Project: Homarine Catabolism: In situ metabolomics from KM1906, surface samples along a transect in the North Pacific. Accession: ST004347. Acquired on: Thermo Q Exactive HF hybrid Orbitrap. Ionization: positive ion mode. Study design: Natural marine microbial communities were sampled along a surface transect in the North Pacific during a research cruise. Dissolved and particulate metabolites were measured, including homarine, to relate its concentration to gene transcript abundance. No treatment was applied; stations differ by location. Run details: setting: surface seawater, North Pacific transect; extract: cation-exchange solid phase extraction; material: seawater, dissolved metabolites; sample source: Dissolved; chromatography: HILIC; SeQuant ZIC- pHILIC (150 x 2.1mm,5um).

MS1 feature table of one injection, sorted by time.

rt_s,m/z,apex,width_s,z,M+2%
456,680.481,2.1e4,34,-,-
457,354.052,4.9e4,168,-,-
457,95.086,3.0e4,16,-,-
457,118.019,2.2e4,5,-,-
457,142.087,2.1e4,18,-,-
457,105.068,2.1e4,17,-,-
457,186.186,1.9e4,52,-,-
458,212.074,5.9e4,76,-,-
458,149.117,2.3e4,17,-,-
458,392.288,3.2e4,40,-,-
458,204.123,2.4e4,6,-,-
458,130.134,1.7e4,8,-,-
459,469.939,2.2e4,24,-,-
459,243.055,2.0e4,43,-,-
460,354.994,2.7e4,11,-,-
460,242.045,2.6e4,14,-,-
460,243.207,2.1e4,9,-,-
460,154.059,1.7e4,20,-,-
462,216.096,3.3e4,15,-,-
462,177.063,2.7e4,16,-,-
462,166.108,1.9e4,7,-,-
462,158.986,1.8e4,13,-,-
462,133.105,1.6e4,13,-,-
463,520.356,2.7e4,11,-,-
463,91.051,2.3e4,15,-,-
463,340.349,2.0e4,28,-,-
463,145.097,1.9e4,26,-,-
463,197.067,1.6e4,17,-,-
463,392.936,1.6e4,9,-,-
464,258.963,2.4e4,10,-,-
464,153.077,1.8e4,15,-,-
464,158.137,1.7e4,39,-,-
464,246.243,1.6e4,5,-,-
464,226.211,1.5e4,46,-,-
464,425.267,1.5e4,9,-,-
465,122.097,2.8e4,119,-,-
465,295.058,2.0e4,23,-,-
465,278.212,1.6e4,9,-,-
465,140.146,1.5e4,18,-,-
466,100.051,3.1e4,24,-,-
466,157.170,2.0e4,51,-,-
467,259.997,7.0e4,20,-,-
467,191.045,3.7e4,33,-,-
467,240.952,2.7e4,17,-,-
467,430.058,2.4e4,19,-,-
468,128.071,6.5e4,5,-,-
468,251.223,2.3e4,82,-,-
469,141.034,3.5e4,22,-,-
469,98.024,3.5e4,19,-,-
469,109.077,2.1e4,63,-,-
469,155.107,1.6e4,9,-,-
470,138.137,5.2e4,25,-,-
470,342.108,2.2e4,27,-,-
470,252.026,2.0e4,13,-,-
470,137.130,1.9e4,16,-,-
470,167.107,1.7e4,89,-,-
470,164.092,1.7e4,24,-,-
470,169.097,1.6e4,7,-,-
471,138.066,2.5e4,21,-,-
471,68.050,1.9e4,61,-,-
471,243.207,1.7e4,10,-,-
471,92.071,1.6e4,16,-,-
473,148.039,2.9e4,17,-,-
473,174.113,2.6e4,65,-,-
473,167.045,2.1e4,18,-,-
473,147.081,2.0e4,21,-,-
473,212.165,1.7e4,22,-,-
473,148.112,1.7e4,25,-,-
473,98.061,1.6e4,30,-,-
474,116.035,3.3e4,20,-,-
474,137.046,1.7e4,16,-,-
475,93.138,5.5e4,26,-,-
475,85.052,1.5e4,39,-,-
475,343.155,2.0e4,49,-,-
475,198.113,1.6e4,14,-,-
477,164.046,2.1e4,24,-,-
477,191.139,2.8e4,21,-,-
477,200.071,2.7e4,11,-,-
477,552.872,1.6e4,51,-,-
478,142.080,6.9e4,16,-,-
478,115.047,5.5e4,19,-,-
478,139.059,2.5e4,19,-,-
478,154.086,1.9e4,61,-,-
478,71.069,1.5e4,10,-,-
479,136.061,2.3e4,26,-,-
479,402.885,1.9e4,34,-,-
480,141.038,6.7e4,19,-,-
480,280.900,2.0e4,38,-,-
480,199.085,1.9e4,24,-,-
481,111.045,6.6e4,22,-,-
482,159.077,1.9e4,21,-,-
482,188.948,1.7e4,20,-,-
482,170.154,1.6e4,7,-,-
482,152.128,1.6e4,26,-,-
483,425.268,1.7e4,32,-,-
484,252.080,2.2e4,18,-,-
486,131.045,2.1e4,14,-,-
487,141.066,3.4e4,20,-,-
489,127.051,8.3e4,23,-,-
489,109.040,3.0e4,24,-,-
